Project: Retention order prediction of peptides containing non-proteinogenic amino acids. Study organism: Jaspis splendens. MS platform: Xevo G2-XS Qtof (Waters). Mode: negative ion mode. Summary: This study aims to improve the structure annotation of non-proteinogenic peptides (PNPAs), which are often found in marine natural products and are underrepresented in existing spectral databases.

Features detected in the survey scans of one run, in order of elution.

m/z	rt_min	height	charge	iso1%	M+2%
255.088	6.78	3.4e2	-	-	-
102.949	6.78	3.5e2	-	-	-
100.934	6.79	3.8e2	-	-	-
431.098	6.80	4.6e2	-	-	-
297.154	6.81	3.5e2	-	-	-
135.006	6.81	2.5e2	-	-	-
299.059	6.82	2.4e2	-	-	-
431.091	6.83	4.0e2	1	34	-
299.049	6.83	3.7e2	-	-	-
187.133	6.83	3.7e2	-	-	-
100.932	6.83	4.4e2	-	-	-
431.105	6.83	3.8e2	-	-	-
256.066	6.83	3.5e2	-	-	-
187.135	6.85	2.8e2	-	-	-
256.071	6.86	4.0e2	-	-	-
187.132	6.87	2.5e2	-	-	-
431.090	6.87	2.4e2	1	34	-
299.049	6.88	2.7e2	-	-	-
431.105	6.89	4.5e2	-	-	-
431.097	6.90	4.0e2	-	-	-
256.069	6.94	3.1e2	-	-	-
100.936	6.94	3.8e2	-	-	-
431.092	6.94	3.6e2	-	-	-
299.048	6.94	3.0e2	-	-	-
201.149	6.95	2.8e2	-	-	-
177.058	6.95	2.5e2	-	-	-
431.158	6.96	3.1e2	-	-	-
116.938	6.96	3.5e2	-	-	-
256.070	6.97	2.8e2	-	-	-
213.150	6.97	2.4e2	-	-	-
116.935	6.98	5.7e2	-	-	-
100.938	6.98	2.7e2	-	-	-
431.102	6.98	4.8e2	-	-	-
431.170	6.98	6.1e2	-	-	-
100.933	6.98	4.3e2	-	-	-
177.058	6.98	2.5e2	-	-	-
431.088	6.99	2.9e2	-	-	-
447.143	7.00	3.2e2	-	-	-
431.095	7.01	3.5e2	-	-	-
116.935	7.01	6.1e2	-	-	-
431.103	7.02	3.2e2	-	-	-
431.091	7.03	4.0e2	-	-	-
145.932	7.05	3.0e2	-	-	-
717.195	7.06	5.9e2	-	-	-
299.045	7.06	3.6e2	-	-	-
116.925	7.06	5.6e2	-	-	-
718.193	7.06	4.9e2	-	-	-
297.167	7.06	3.0e2	-	-	-
100.934	7.08	4.3e2	1	14	-
431.113	7.08	3.1e2	-	-	-
100.939	7.08	2.8e2	-	-	-
718.203	7.09	5.1e2	1	44	-
299.044	7.10	3.2e2	-	-	-
335.094	7.10	3.1e2	-	-	-
193.051	7.10	2.3e2	-	-	-
431.101	7.10	4.0e2	-	-	-
297.158	7.10	2.8e2	-	-	-
399.136	7.10	4.0e2	-	-	-
718.223	7.11	3.1e2	-	-	-
335.086	7.11	2.9e2	-	-	-
100.936	7.12	3.0e2	-	-	-
431.096	7.13	3.1e2	-	-	-
718.181	7.13	6.2e2	-	-	-
399.143	7.13	4.5e2	-	-	-
297.152	7.13	3.1e2	-	-	-
718.199	7.13	4.5e2	-	-	-
357.099	7.13	6.6e2	-	-	-
357.110	7.14	3.7e2	-	-	-
193.050	7.15	2.5e2	-	-	-
297.166	7.15	2.6e2	-	-	-
357.095	7.15	6.4e2	-	-	-
809.111	7.15	6.3e2	-	-	-
431.087	7.15	3.0e2	-	-	-
100.939	7.15	2.4e2	-	-	-
717.170	7.16	3.4e2	-	-	-
718.185	7.16	3.0e2	-	-	-
562.099	7.16	5.4e2	-	-	-
315.187	7.16	2.8e2	-	-	-
367.110	7.16	4.8e2	-	-	-
311.171	7.16	2.7e2	-	-	-
100.932	7.17	5.8e2	1	15	-
341.004	7.17	5.5e2	-	-	-
717.180	7.17	5.1e2	-	-	-
820.170	7.17	3.0e2	-	-	-
608.014	7.17	2.5e2	-	-	-
424.040	7.17	2.5e2	-	-	-
431.097	7.17	5.7e2	-	-	-
605.019	7.17	5.2e2	-	-	-
820.149	7.17	4.4e2	-	-	-
201.156	7.17	4.5e2	-	-	-
984.278	7.17	3.3e2	-	-	-
258.080	7.17	4.6e2	-	-	-
297.168	7.17	2.4e2	-	-	-
368.002	7.18	5.7e2	-	-	-
789.198	7.18	4.6e2	-	-	-
620.073	7.18	3.2e2	-	-	-
117.931	7.18	3.1e2	-	-	-
241.068	7.18	2.8e2	-	-	-
297.149	7.18	6.0e2	-	-	-
983.266	7.18	5.4e2	-	-	-
1010.216	7.18	4.7e2	-	-	-
789.170	7.18	2.5e2	-	-	-
135.009	7.18	3.6e2	-	-	-
1015.209	7.18	2.8e2	-	-	-
606.036	7.18	2.5e2	-	-	-
806.128	7.18	4.3e2	-	-	-
811.109	7.18	5.7e2	-	-	-
1015.248	7.18	5.7e2	-	-	-
358.027	7.18	4.6e2	-	-	-
605.007	7.18	3.0e2	-	-	-
790.190	7.18	5.3e2	1	38	-
211.077	7.18	4.8e2	-	-	-
563.115	7.18	2.7e2	-	-	-
151.036	7.18	2.6e2	-	-	-
256.074	7.19	6.3e2	-	-	-
1011.222	7.19	4.5e2	-	-	-
1028.223	7.19	3.9e2	-	-	-
479.153	7.19	3.3e2	-	-	-
311.168	7.19	3.2e2	-	-	-
201.150	7.19	3.7e2	-	-	-
100.939	7.19	3.5e2	-	-	-
586.055	7.19	2.4e2	-	-	-
789.189	7.19	5.4e2	-	-	-
253.051	7.19	3.1e2	-	-	-
816.149	7.19	2.6e2	-	-	-
790.135	7.19	4.3e2	-	-	-
761.198	7.19	3.8e2	-	-	-
983.294	7.19	3.4e2	-	-	-
271.062	7.19	3.2e2	-	-	-
424.039	7.19	3.1e2	-	-	-
812.113	7.19	3.0e2	-	-	-
195.079	7.19	2.8e2	-	-	-
429.999	7.19	2.3e2	-	-	-
1015.230	7.19	6.7e2	-	-	-
810.146	7.19	4.8e2	-	-	-
153.018	7.19	3.5e2	-	-	-
806.116	7.19	3.2e2	-	-	-
625.074	7.19	3.0e2	-	-	-
717.198	7.19	2.5e2	-	-	-
811.098	7.20	5.4e2	-	-	-
477.135	7.20	3.6e2	1	37	-
983.259	7.20	6.4e2	-	-	-
337.001	7.20	4.2e2	-	-	-
1010.203	7.20	3.4e2	-	-	-
432.173	7.20	3.2e2	-	-	-
399.111	7.20	2.8e2	-	-	-
477.150	7.20	2.8e2	-	-	-
1010.231	7.20	6.0e2	-	-	-
336.995	7.20	2.6e2	-	-	-
340.996	7.20	6.3e2	-	-	-
151.041	7.20	4.6e2	-	-	-
135.012	7.20	3.6e2	-	-	-
357.979	7.20	3.0e2	-	-	-
791.148	7.20	2.9e2	-	-	-
117.930	7.20	2.5e2	-	-	-
816.144	7.20	3.3e2	-	-	-
324.010	7.20	3.3e2	-	-	-
325.187	7.20	2.7e2	-	-	-
117.926	7.20	2.6e2	-	-	-
177.053	7.20	2.6e2	-	-	-
1029.227	7.21	2.7e2	-	-	-
401.912	7.21	2.4e2	-	-	-
254.061	7.21	3.3e2	-	-	-
153.021	7.21	3.0e2	-	-	-
399.121	7.21	2.8e2	-	-	-
431.102	7.21	5.0e2	-	-	-
432.166	7.21	3.5e2	-	-	-
604.004	7.21	6.3e2	-	-	-
299.046	7.21	5.8e2	-	-	-
1204.322	7.21	3.7e2	-	-	-
367.116	7.22	3.4e2	1	24	-
135.008	7.22	3.2e2	-	-	-
337.003	7.22	2.9e2	-	-	-
811.159	7.22	2.8e2	-	-	-
399.146	7.22	2.7e2	-	-	-
605.016	7.22	4.5e2	-	-	-
607.017	7.22	2.9e2	-	-	-
213.150	7.22	2.4e2	-	-	-
340.994	7.22	4.8e2	-	-	-
1205.316	7.22	3.0e2	-	-	-
1010.262	7.22	2.4e2	-	-	-
100.934	7.23	6.7e2	1	14	-
432.180	7.23	5.0e2	-	-	-
819.172	7.23	3.9e2	-	-	-
624.062	7.23	2.5e2	-	-	-
401.914	7.23	2.7e2	-	-	-
819.146	7.23	3.2e2	-	-	-
606.021	7.23	6.0e2	-	-	-
297.156	7.23	4.5e2	-	-	-
686.167	7.23	2.6e2	-	-	-
432.169	7.23	2.5e2	-	-	-
340.002	7.24	3.9e2	-	-	-
299.052	7.24	2.9e2	-	-	-
686.183	7.24	2.5e2	-	-	-
100.931	7.25	5.0e2	-	-	-
685.181	7.25	2.9e2	-	-	-
685.154	7.25	4.1e2	-	-	-
201.155	7.25	3.9e2	-	-	-
431.093	7.26	3.9e2	-	-	-
685.166	7.26	2.6e2	-	-	-
